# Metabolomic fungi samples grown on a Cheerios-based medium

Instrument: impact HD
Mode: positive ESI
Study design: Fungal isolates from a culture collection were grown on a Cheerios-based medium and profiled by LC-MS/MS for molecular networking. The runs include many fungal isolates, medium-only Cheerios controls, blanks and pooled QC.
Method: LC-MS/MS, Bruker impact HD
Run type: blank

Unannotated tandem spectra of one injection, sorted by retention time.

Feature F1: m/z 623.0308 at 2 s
289.945|8 290.921|5 311.949|6 331.958|8 351.960|6 352.948|6 393.972|19 413.977|9 415.974|15 455.984|14 457.984|5 475.995|18 477.992|35 494.004|5 540.007|100 541.011|6 558.014|22 623.035|99

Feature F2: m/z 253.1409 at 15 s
95.083|9 98.977|6 109.064|12 119.033|9 123.043|7 123.081|24 131.005|8 135.116|7 135.967|6 136.061|100 137.063|15 137.095|9 159.083|7 172.977|6 180.100|6 195.103|9 219.099|6 253.141|10

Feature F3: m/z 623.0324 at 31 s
271.929|4 329.963|4 331.952|12 351.964|5 393.971|16 415.974|13 416.962|4 455.987|16 457.979|6 475.994|18 477.986|34 540.007|85 541.002|6 558.014|25 559.015|4 623.030|100

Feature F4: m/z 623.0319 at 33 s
267.942|4 287.946|4 331.953|15 351.957|10 353.954|6 373.958|4 393.970|12 411.990|5 413.979|9 415.970|13 455.994|11 475.994|24 477.990|24 540.005|79 541.007|10 558.018|20 559.024|5 623.033|100

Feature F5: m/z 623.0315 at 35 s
125.989|6 186.966|4 329.958|8 331.955|14 351.960|6 353.958|8 393.971|12 413.976|11 415.978|12 455.984|14 457.982|6 475.993|29 477.987|36 540.006|91 541.010|11 558.015|42 602.021|5 623.031|100

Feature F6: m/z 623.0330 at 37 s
274.931|4 289.945|7 331.955|10 351.961|6 353.953|5 373.956|4 393.972|16 413.975|14 415.969|7 455.984|12 457.983|5 475.993|15 477.989|22 478.983|6 540.007|77 541.008|8 558.016|30 623.032|100

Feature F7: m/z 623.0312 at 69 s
243.941|4 291.941|5 331.952|7 332.936|4 351.961|8 353.954|5 393.973|12 413.976|9 415.969|7 455.982|8 475.994|14 477.989|34 478.992|5 494.011|4 540.009|79 541.011|14 558.019|23 623.032|100

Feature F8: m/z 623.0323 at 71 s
289.944|7 291.941|6 331.951|13 351.959|11 353.957|5 373.962|5 393.969|18 395.964|4 413.974|16 415.972|13 455.987|12 457.985|7 475.994|17 477.994|28 540.007|76 541.007|9 558.017|22 623.032|100

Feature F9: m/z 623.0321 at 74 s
269.936|5 291.936|4 331.949|8 351.958|6 353.958|6 393.971|11 395.966|5 413.975|8 415.972|11 455.989|16 457.980|7 475.999|14 477.987|31 540.006|75 541.012|5 558.016|22 559.018|4 623.030|100

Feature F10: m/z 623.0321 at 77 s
289.941|4 331.953|8 349.965|4 353.953|4 371.972|4 373.961|6 393.973|11 395.967|6 413.979|8 415.974|8 455.988|11 457.982|4 475.995|11 477.989|31 540.004|73 541.017|6 558.016|29 623.033|100

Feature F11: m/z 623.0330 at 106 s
125.993|6 289.943|5 309.950|5 331.956|10 351.959|7 393.971|17 395.960|6 413.977|11 415.978|19 455.986|7 457.982|7 475.994|27 477.989|40 540.004|97 541.012|15 558.016|27 559.013|7 623.031|100

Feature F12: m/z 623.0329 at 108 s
269.937|8 287.947|5 331.953|11 351.957|8 353.959|7 393.970|18 395.966|5 411.982|5 413.976|8 415.974|11 455.990|15 457.980|7 475.994|28 477.992|22 540.006|83 541.012|12 558.016|29 623.034|100

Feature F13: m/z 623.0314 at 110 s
289.942|5 291.943|6 331.957|7 351.962|7 393.971|13 413.982|7 414.977|6 415.969|8 455.989|14 457.983|10 475.995|21 477.990|32 478.985|6 540.006|87 541.004|9 558.015|26 559.019|6 623.031|100

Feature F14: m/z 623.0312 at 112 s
287.947|6 290.930|7 331.954|12 351.961|5 371.971|4 373.963|5 393.973|16 395.972|5 413.975|15 415.970|7 455.990|9 457.982|9 475.987|18 477.990|36 540.006|90 541.008|11 558.018|25 623.032|100

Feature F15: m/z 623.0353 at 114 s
269.937|5 291.938|4 311.946|4 331.952|5 349.968|4 351.958|6 353.953|6 393.972|15 413.977|13 415.971|8 455.989|12 475.993|15 477.987|22 478.993|4 540.009|73 541.005|7 558.018|23 623.031|100

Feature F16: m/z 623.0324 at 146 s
287.950|5 289.939|5 351.963|6 352.950|6 393.973|16 413.978|9 415.974|11 455.980|7 457.982|7 476.000|11 477.990|31 478.988|6 494.004|5 495.988|5 540.006|89 541.007|5 558.017|25 623.032|100

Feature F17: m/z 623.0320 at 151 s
125.989|4 269.934|5 329.963|5 331.949|11 351.960|7 352.944|4 393.970|14 395.961|4 413.975|10 415.972|11 455.989|14 475.995|15 477.993|25 540.004|75 541.014|13 558.017|24 559.021|6 623.035|100

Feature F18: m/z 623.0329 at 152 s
204.976|5 291.935|4 309.962|5 331.957|9 351.957|7 353.960|6 393.972|18 413.977|8 415.975|11 455.987|12 475.995|18 476.996|5 477.990|36 540.006|95 541.005|8 558.016|17 559.013|4 623.032|100

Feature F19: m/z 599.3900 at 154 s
123.117|12 162.074|5 166.161|9 167.162|5 184.170|52 209.082|11 216.123|76 217.124|11 242.139|9 245.148|15 249.109|5 273.044|5 285.184|14 298.202|32 299.207|9 337.094|6 385.269|17 599.395|100

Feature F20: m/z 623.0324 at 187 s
289.949|14 309.125|5 309.170|8 311.145|5 331.954|10 351.961|8 353.957|7 381.183|6 393.975|18 413.980|12 415.972|21 455.994|9 475.990|13 477.988|38 540.008|91 541.014|13 558.019|25 623.035|100

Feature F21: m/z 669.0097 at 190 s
209.076|10 211.095|9 274.998|13 305.008|6 311.083|8 323.147|8 337.162|7 341.157|8 345.002|100 346.002|9 346.999|58 348.992|7 352.988|8 364.990|13 369.154|7 370.956|6 383.197|6 512.027|6

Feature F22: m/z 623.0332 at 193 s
265.100|5 269.939|6 331.951|6 337.163|5 351.958|8 353.154|6 393.971|19 413.979|12 415.968|10 455.989|14 457.983|6 475.994|11 477.990|26 540.007|70 541.003|6 558.016|27 559.025|8 623.033|100

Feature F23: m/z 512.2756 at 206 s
140.069|3 158.082|4 197.077|5 199.107|13 206.117|7 237.110|3 251.124|4 267.120|7 417.212|3 435.229|100 436.230|38 437.232|6 452.256|8 477.234|6 495.250|83 496.253|25 497.253|6 512.278|75

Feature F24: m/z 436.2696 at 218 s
81.070|3 83.088|5 95.085|13 111.082|4 123.081|4 124.039|100 125.044|13 125.096|5 141.091|11 142.097|3 159.104|3 181.080|4 197.082|4 251.125|3 436.271|31

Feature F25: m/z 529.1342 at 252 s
109.064|4 125.058|5 151.039|31 152.043|3 153.055|21 154.061|8 165.055|11 166.025|7 167.033|12 181.049|100 182.054|9 199.061|3 255.065|16 256.070|4 287.091|12 299.055|19 300.061|4 331.084|8

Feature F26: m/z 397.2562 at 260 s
97.066|4 121.065|8 123.042|3 123.081|11 137.055|3 149.061|4 149.094|3 157.026|4 177.095|4 181.087|3 209.080|7 225.071|3 237.112|4 249.109|4 267.122|5 337.105|5 337.204|3 397.257|100

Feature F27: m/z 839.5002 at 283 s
428.238|1 811.505|1 839.501|100

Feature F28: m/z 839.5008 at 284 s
632.374|1 645.398|1 811.506|1 812.508|1 839.501|100

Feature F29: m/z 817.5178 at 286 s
100.112|61 123.041|19 137.057|15 181.085|14 193.084|14 251.125|18 253.106|14 256.167|100 257.170|19 383.268|38 384.270|14 407.272|14 435.259|46 562.362|47 563.315|16 563.365|14 690.424|24 817.517|58

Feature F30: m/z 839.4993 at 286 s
123.041|8 123.080|5 137.058|4 138.063|4 181.081|6 193.084|6 195.098|4 207.097|6 209.086|5 237.111|5 255.125|7 267.117|4 269.135|7 369.197|4 441.251|4 524.264|7 837.409|6 839.501|100

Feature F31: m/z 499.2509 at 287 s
95.084|10 116.049|8 119.087|7 121.063|9 121.104|8 123.041|17 123.080|16 137.058|11 139.075|8 144.044|100 190.050|9 197.080|8 209.079|7 223.096|8 237.110|11 255.122|8 277.216|9 394.234|8

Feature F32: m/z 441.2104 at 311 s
102.091|11 123.116|5 283.264|71 284.267|15 300.290|16 340.322|100 341.325|23

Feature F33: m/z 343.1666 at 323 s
79.055|4 97.064|4 106.065|66 107.068|6 132.044|15 139.076|3 150.054|100 151.058|10 209.079|4

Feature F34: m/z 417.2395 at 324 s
106.065|23 132.045|9 150.055|100 151.058|13 206.117|6

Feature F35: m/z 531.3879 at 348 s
99.042|3 101.059|3 111.080|3 121.063|5 121.101|3 123.040|4 123.079|4 137.057|6 137.094|4 139.073|3 181.085|5 197.079|7 209.079|6 237.109|3 255.121|4 267.118|3 325.163|3 531.386|100

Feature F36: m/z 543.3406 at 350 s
123.042|4 181.085|4 407.240|100 408.244|23 487.279|5 543.341|70

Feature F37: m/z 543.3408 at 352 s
123.041|5 139.075|3 181.084|8 195.098|5 197.077|4 209.079|6 237.111|4 265.117|3 279.156|4 281.139|3 321.179|15 322.184|18 396.259|8 407.242|22 408.245|4 476.306|3 487.281|7 543.341|100

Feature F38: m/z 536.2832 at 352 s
123.042|4 181.084|5 219.113|5 237.116|6 265.117|6 265.190|6 293.186|11 307.151|24 309.168|3 317.147|5 321.182|100 322.186|12 339.190|11 367.259|8 395.255|37 469.325|11 476.301|4

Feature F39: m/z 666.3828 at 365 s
123.041|4 138.064|4 151.073|8 152.080|7 165.089|4 237.111|4 251.129|4 266.149|11 280.164|7 295.153|23 296.156|4 309.169|15 407.242|100 408.246|28 409.243|5 423.236|6 567.311|5 568.322|5

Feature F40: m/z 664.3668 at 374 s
123.041|14 138.065|15 151.073|29 266.148|22 293.137|79 307.152|100 308.158|14 309.167|48 310.172|12 338.120|11 375.192|44 407.241|62 408.245|18 421.220|36 423.234|20 449.266|50 523.339|12 565.299|11

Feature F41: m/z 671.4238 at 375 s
123.040|1 151.073|2 360.214|40 361.219|7 362.222|1 407.241|37 408.244|9 409.247|2 615.363|5 616.366|2 669.413|1 671.424|100

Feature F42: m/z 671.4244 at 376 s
123.042|2 151.072|3 360.215|53 361.217|10 407.241|50 408.244|13 409.245|2 615.362|5 616.363|2 669.408|2 671.424|100

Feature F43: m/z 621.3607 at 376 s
123.042|1 197.078|1 209.081|1 393.969|1 407.240|1 477.987|2 519.291|3 520.298|1 521.306|5 522.310|2 540.005|3 558.011|1 565.298|2 566.315|1 618.357|2 619.368|1 619.433|1 621.361|100

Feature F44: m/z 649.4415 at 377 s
123.042|23 181.082|11 269.136|12 270.154|12 299.173|19 317.152|22 317.186|79 318.188|13 329.158|12 343.164|14 344.169|10 345.181|100 346.185|34 361.176|10 389.172|34 401.244|32 445.234|15 649.450|21

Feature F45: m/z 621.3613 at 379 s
123.040|30 179.105|12 181.084|10 193.084|10 197.078|9 209.079|11 211.093|9 293.139|9 295.148|10 349.964|10 393.972|11 455.990|17 477.988|20 540.000|27 558.017|12 619.291|9 619.444|35 621.360|100

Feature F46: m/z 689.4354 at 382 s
123.042|10 137.056|10 181.084|8 197.078|10 209.080|10 223.095|8 237.110|8 251.107|12 255.122|11 267.117|8 307.098|16 325.180|11 329.157|9 351.161|9 353.174|15 381.174|8 686.443|13 689.435|100

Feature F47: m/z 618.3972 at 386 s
123.041|2 267.116|2 295.095|3 313.165|1 329.156|2 369.170|4 540.009|2 560.319|4 562.335|8 563.341|3 564.342|1 616.381|48 618.397|100

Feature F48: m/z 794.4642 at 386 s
151.073|14 152.080|9 181.083|10 255.120|9 266.148|24 279.155|27 280.166|22 295.149|14 309.168|10 407.240|100 408.244|25 423.236|39 424.241|10 535.323|41 551.316|11 565.327|10 695.399|14 792.480|9

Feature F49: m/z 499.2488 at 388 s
121.061|47 123.041|100 123.080|61 163.071|44 179.068|44 181.081|77 197.079|51 209.076|62 221.113|40 223.094|58 235.129|42 237.110|89 253.103|42 255.122|66 267.120|56 295.149|62 325.160|45 497.269|48

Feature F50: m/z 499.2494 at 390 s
123.042|79 123.080|29 137.055|43 179.065|33 181.083|100 183.060|33 195.098|84 197.081|30 209.076|29 223.094|28 235.134|30 237.111|72 253.139|27 255.121|32 295.153|44 309.166|32 497.271|27 499.243|26

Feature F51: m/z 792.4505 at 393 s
123.042|13 137.057|13 151.073|14 209.078|9 223.098|9 255.124|10 266.149|25 293.137|30 307.150|61 308.158|10 309.167|14 403.193|10 407.241|100 408.245|29 421.221|85 422.220|26 549.301|12 693.377|19

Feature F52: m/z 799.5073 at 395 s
184.073|10 209.079|2 255.121|2 279.156|13 280.160|2 360.216|3 407.241|8 408.241|2 488.302|3 504.277|2 578.349|2 663.408|14 664.411|6 665.414|2 743.443|4 744.452|2 797.497|3 799.507|100

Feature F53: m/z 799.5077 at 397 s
91.039|2 123.041|2 151.072|4 184.074|5 219.123|3 279.156|4 407.241|50 408.245|10 409.245|2 488.299|38 489.302|10 490.305|2 663.409|12 664.413|4 799.509|100

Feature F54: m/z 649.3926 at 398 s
123.042|12 123.080|5 137.056|11 181.084|6 195.098|5 197.079|8 204.138|16 237.109|5 279.157|9 311.150|5 335.182|7 374.231|8 448.306|17 449.310|10 548.358|14 593.323|7 647.448|6 649.391|100

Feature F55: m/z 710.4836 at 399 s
256.133|16 284.128|84 286.144|48 302.139|74 312.122|26 314.139|23 330.134|98 331.137|19 332.148|22 348.144|72 358.130|26 358.202|20 376.139|100 377.142|18 386.198|45 394.150|28 404.208|29 450.214|18

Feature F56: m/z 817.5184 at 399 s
123.042|1 137.057|1 181.084|1 197.079|1 311.147|1 329.157|1 645.411|1 732.463|1 733.470|1 761.458|3 762.460|1 814.524|1 817.519|100

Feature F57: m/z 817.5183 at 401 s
123.041|2 137.055|2 181.084|1 209.079|2 237.111|1 253.105|2 255.120|1 267.122|1 295.151|2 407.238|1 459.219|1 664.413|1 732.467|1 761.453|3 762.463|1 814.523|3 815.518|2 817.518|100

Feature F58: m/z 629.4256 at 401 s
123.042|34 137.058|22 161.060|18 179.069|19 181.084|23 197.078|20 203.069|61 221.080|41 249.075|19 249.148|33 277.143|100 278.146|21 295.153|24 305.138|48 323.147|16 329.159|25 351.216|28 379.210|36

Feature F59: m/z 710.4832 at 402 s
123.041|20 137.058|27 197.079|18 209.078|20 255.118|19 256.133|23 284.129|100 285.134|20 302.139|33 330.135|37 348.144|20 358.203|49 359.207|21 374.125|36 376.139|41 386.199|47 404.206|19 460.269|27

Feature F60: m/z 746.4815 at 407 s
123.041|6 279.159|3 663.408|9 664.406|3 688.402|7 689.410|3 690.417|5 744.467|100 746.481|80

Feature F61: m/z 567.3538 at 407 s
123.041|20 159.080|17 173.059|17 187.076|47 191.072|13 195.101|19 205.087|14 215.070|100 216.074|19 219.064|14 233.083|53 243.065|40 261.076|38 261.149|22 275.127|20 289.146|91 317.138|41 318.141|17

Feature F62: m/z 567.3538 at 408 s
123.042|46 137.057|29 181.083|24 187.076|53 191.069|34 195.100|31 205.088|35 209.080|34 215.070|100 223.094|24 233.081|42 237.112|33 243.067|39 261.075|26 261.147|37 289.143|86 295.153|31 317.139|76

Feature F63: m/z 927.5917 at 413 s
91.039|1 151.072|5 219.122|6 266.148|3 279.156|7 347.205|4 360.217|3 407.240|12 408.245|3 488.300|2 489.305|1 535.331|2 616.383|13 617.386|4 663.408|6 664.410|2 925.577|2 927.592|100

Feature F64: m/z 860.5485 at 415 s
804.488|3 805.492|1 858.535|12 860.549|100

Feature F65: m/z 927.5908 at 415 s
151.072|3 197.082|1 219.122|5 266.148|5 279.156|5 347.204|3 360.214|2 407.241|21 408.243|4 488.298|2 616.383|16 617.388|5 618.388|2 663.405|7 664.415|2 706.433|2 860.550|2 927.591|100

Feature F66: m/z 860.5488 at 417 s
804.485|3 805.489|1 858.533|11 860.549|100

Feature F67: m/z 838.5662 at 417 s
338.139|24 356.149|37 374.159|20 384.144|54 385.147|13 402.155|100 403.158|26 420.166|31 430.150|22 440.206|17 448.159|39 449.162|10 458.217|47 459.222|12 504.223|23 514.280|30 532.290|12 634.359|11

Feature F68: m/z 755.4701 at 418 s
123.041|2 137.058|2 181.082|2 197.076|1 209.079|2 237.109|2 255.064|1 257.082|2 301.073|2 319.080|2 329.146|2 331.156|1 357.141|1 431.208|1 699.410|4 700.414|2 753.454|4 755.470|100

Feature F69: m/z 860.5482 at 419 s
802.472|2 804.486|3 858.533|56 860.548|100

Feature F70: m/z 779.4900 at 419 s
721.413|1 723.428|4 724.426|1 777.476|31 779.491|100

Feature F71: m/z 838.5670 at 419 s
310.144|31 338.140|88 339.142|30 356.149|54 374.159|25 384.147|53 384.218|23 400.137|25 402.155|100 403.162|30 412.212|61 420.167|30 440.208|43 448.160|48 458.218|49 486.287|54 514.277|52 588.350|27

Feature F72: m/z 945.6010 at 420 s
123.042|1 137.058|2 181.082|1 197.079|1 209.076|2 211.097|1 223.096|1 235.133|1 253.108|1 255.122|1 311.152|1 329.157|1 407.243|2 889.534|2 941.608|2 942.611|4 943.612|3 945.602|100

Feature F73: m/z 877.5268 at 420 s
123.042|10 137.056|11 181.082|10 193.083|11 195.099|10 197.077|24 209.079|9 211.092|9 223.091|9 255.123|9 311.148|11 369.189|9 411.199|8 459.220|8 873.564|9 874.569|19 875.559|21 877.527|100

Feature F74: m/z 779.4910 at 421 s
721.411|4 723.426|4 777.476|75 779.491|100
